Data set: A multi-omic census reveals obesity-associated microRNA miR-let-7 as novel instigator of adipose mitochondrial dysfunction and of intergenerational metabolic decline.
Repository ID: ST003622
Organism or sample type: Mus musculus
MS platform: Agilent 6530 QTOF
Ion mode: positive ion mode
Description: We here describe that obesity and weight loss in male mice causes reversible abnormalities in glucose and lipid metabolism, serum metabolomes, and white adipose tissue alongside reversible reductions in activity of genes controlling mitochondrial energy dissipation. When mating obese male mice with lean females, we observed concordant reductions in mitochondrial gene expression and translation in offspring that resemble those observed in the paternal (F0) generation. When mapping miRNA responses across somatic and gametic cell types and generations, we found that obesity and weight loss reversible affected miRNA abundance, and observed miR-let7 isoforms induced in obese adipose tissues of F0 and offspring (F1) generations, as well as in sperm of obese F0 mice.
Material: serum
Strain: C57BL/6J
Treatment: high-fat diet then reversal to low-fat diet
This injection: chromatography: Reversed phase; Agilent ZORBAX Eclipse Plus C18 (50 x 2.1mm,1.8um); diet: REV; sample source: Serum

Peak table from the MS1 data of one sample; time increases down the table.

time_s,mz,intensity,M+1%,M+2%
307,970.795,1.5e3,-,-
308,828.085,1.2e3,-,-
308,828.427,7.0e2,-,-
309,537.118,2.2e3,-,-
309,506.429,1.1e3,-,-
309,425.214,7.3e2,-,-
309,500.226,1.9e3,-,-
310,1025.329,1.3e3,-,-
310,543.135,1.7e3,-,-
310,538.119,8.8e2,-,-
311,169.025,8.0e2,-,-
311,486.204,7.3e2,-,-
311,163.132,3.8e3,-,-
311,185.116,1.4e3,-,-
311,957.418,8.2e2,-,-
312,573.191,1.1e3,-,-
312,77.040,9.8e2,-,-
312,581.144,3.4e3,26,-
312,536.764,2.8e3,57,-
312,124.999,2.0e3,-,-
312,283.091,1.3e3,-,-
312,291.077,8.9e2,-,-
312,107.072,8.9e2,-,-
312,569.191,7.3e2,-,-
312,89.059,7.3e2,-,-
313,587.163,2.7e3,-,-
314,121.139,1.1e3,-,-
314,143.035,1.0e3,-,-
314,305.103,1.1e3,-,-
315,631.189,4.0e3,32,17
315,625.172,1.9e3,49,-
317,675.216,2.6e3,32,-
317,661.246,1.4e3,-,-
317,1000.251,2.1e3,-,-
317,151.096,1.2e3,-,-
317,1000.749,1.0e3,-,-
318,1000.006,1.9e3,108,-
318,158.002,1.2e3,-,-
318,1005.747,1.1e3,-,-
318,1006.004,6.9e2,-,-
319,144.983,1.3e3,-,-
319,719.243,7.8e2,-,-
320,232.096,8.9e2,-,-
320,121.138,1.1e3,-,-
320,330.130,6.9e2,-,-
321,741.284,2.8e3,38,-
321,125.985,8.0e2,-,-
322,385.177,1.0e3,41,-
322,785.308,1.0e3,-,-
322,382.697,2.5e3,35,-
322,200.129,2.1e3,-,-
322,385.171,1.1e3,37,-
322,207.156,9.4e2,-,-
322,205.083,4.1e3,-,-
322,246.243,2.6e3,-,-
322,89.060,1.7e3,-,-
322,165.090,1.2e3,-,-
322,114.066,9.0e2,-,-
323,200.126,2.3e3,-,-
323,808.409,1.9e3,64,-
323,813.363,1.7e3,39,-
323,407.187,1.5e3,-,-
323,404.711,2.3e3,73,-
323,346.127,1.7e3,-,-
324,116.070,1.3e3,-,-
324,426.722,1.4e3,48,-
324,395.150,9.3e2,-,-
324,125.987,8.1e2,-,-
325,252.156,2.7e3,-,-
325,230.174,2.1e3,-,-
325,212.165,1.3e3,-,-
325,151.108,9.0e2,-,-
326,89.059,2.2e3,-,-
326,122.059,1.9e3,-,-
326,133.085,3.5e3,-,-
326,77.039,3.1e3,-,-
326,209.118,1.4e3,-,-
326,139.075,1.2e3,-,-
327,274.184,1.5e3,-,-
328,676.325,1.0e3,-,-
328,101.076,7.3e2,-,-
328,461.151,1.0e3,-,-
328,253.044,9.1e2,-,-
328,844.425,7.9e2,-,-
329,304.028,2.3e3,15,-
329,793.338,1.2e3,-,-
329,122.060,2.5e3,-,-
329,147.077,1.1e3,-,-
330,155.054,9.9e2,-,-
330,183.099,8.1e2,-,-
331,114.126,9.6e2,-,-
331,258.133,3.9e3,-,-
331,241.106,1.9e3,-,-
331,103.052,1.0e3,-,-
332,133.085,2.3e3,-,-
332,147.079,1.1e3,-,-
332,209.116,2.6e3,-,-
332,130.063,7.6e2,-,-
332,190.087,1.8e3,-,-
332,207.065,1.3e3,-,-
333,200.237,1.1e3,-,-
333,623.243,3.2e3,-,-
333,285.131,1.5e3,-,-
334,89.060,1.9e3,-,-
334,667.269,1.4e3,-,-
334,923.018,1.6e3,-,-
335,177.110,1.1e3,-,-
335,329.161,8.0e2,-,-
335,351.141,4.1e3,-,-
335,346.186,4.0e3,25,-
335,182.982,1.3e3,-,-
335,352.149,7.4e2,-,-
336,167.011,8.0e2,-,-
337,395.167,3.0e3,-,-
337,924.018,6.9e2,-,-
337,535.309,2.1e3,29,-
337,227.130,7.6e2,-,-
337,601.318,3.9e3,34,-
337,439.187,2.2e3,-,-
337,617.289,1.1e3,-,-
338,434.237,3.7e3,29,-
338,358.125,3.2e3,-,-
338,277.141,8.9e2,-,-
338,684.415,1.6e3,-,-
338,140.066,1.4e3,-,-
338,522.291,1.3e3,-,-
338,419.312,8.1e2,-,-
339,249.109,1.2e3,-,-
339,483.212,1.1e3,-,-
339,943.989,8.1e2,-,-
339,367.176,1.4e3,-,-
339,527.234,1.1e3,-,-
339,571.259,7.0e2,-,-
339,114.066,1.4e3,-,-
339,202.145,1.1e3,-,-
339,294.138,7.5e2,-,-
340,191.104,2.6e3,-,-
340,169.122,1.9e3,-,-
340,125.985,1.4e3,-,-
340,109.100,9.0e2,-,-
340,151.110,8.8e2,-,-
340,439.176,7.3e2,-,-
341,121.169,1.0e3,-,-
341,205.084,8.0e2,-,-
341,209.081,1.1e3,-,-
341,149.023,1.6e3,-,-
342,314.305,1.4e3,-,-
343,373.273,3.7e3,-,-
343,527.224,8.0e2,-,-
343,230.246,3.1e3,-,-
343,277.143,1.0e3,-,-
343,455.220,7.4e2,-,-
344,224.128,1.1e3,-,-
344,136.050,7.7e2,-,-
344,290.269,3.8e3,19,-
344,147.079,7.2e2,-,-
344,89.507,2.0e3,-,-
345,377.229,7.4e2,-,-
345,121.139,1.5e3,-,-
345,342.167,9.7e2,-,-
345,508.307,8.8e2,-,-
346,185.116,6.9e2,-,-
346,328.320,8.9e2,-,-
346,175.032,7.5e2,-,-
346,943.999,7.0e2,-,-
346,101.077,1.4e3,-,-
346,81.520,8.0e2,-,-
347,437.176,7.4e2,-,-
347,320.186,3.1e3,26,-
347,136.049,8.5e2,-,-
348,121.136,1.5e3,-,-
348,121.171,8.6e2,-,-
348,97.968,7.2e2,-,-
348,182.983,1.7e3,-,-
348,943.986,8.6e2,-,-
349,272.258,1.1e3,-,-
350,293.140,1.2e3,-,-
350,223.169,1.1e3,-,-
350,213.147,7.1e2,-,-
351,376.229,1.7e3,-,-
351,276.158,1.8e3,-,-
351,249.109,8.6e2,-,-
352,106.085,9.2e2,-,-
352,121.170,8.7e2,-,-
352,178.121,8.2e2,-,-
352,214.252,2.2e3,-,-
352,182.981,1.6e3,-,-
352,381.189,1.3e3,-,-
352,376.234,1.3e3,-,-
352,441.296,1.1e3,-,-
352,391.284,1.8e3,-,-
352,373.273,1.2e3,-,-
352,274.272,7.7e2,-,-
353,141.958,3.1e3,-,-
353,381.246,2.5e3,-,-
353,299.109,1.8e3,-,-
353,240.232,1.0e3,-,-
353,451.196,8.4e2,-,-
353,140.068,1.9e3,-,-
353,121.139,1.6e3,-,-
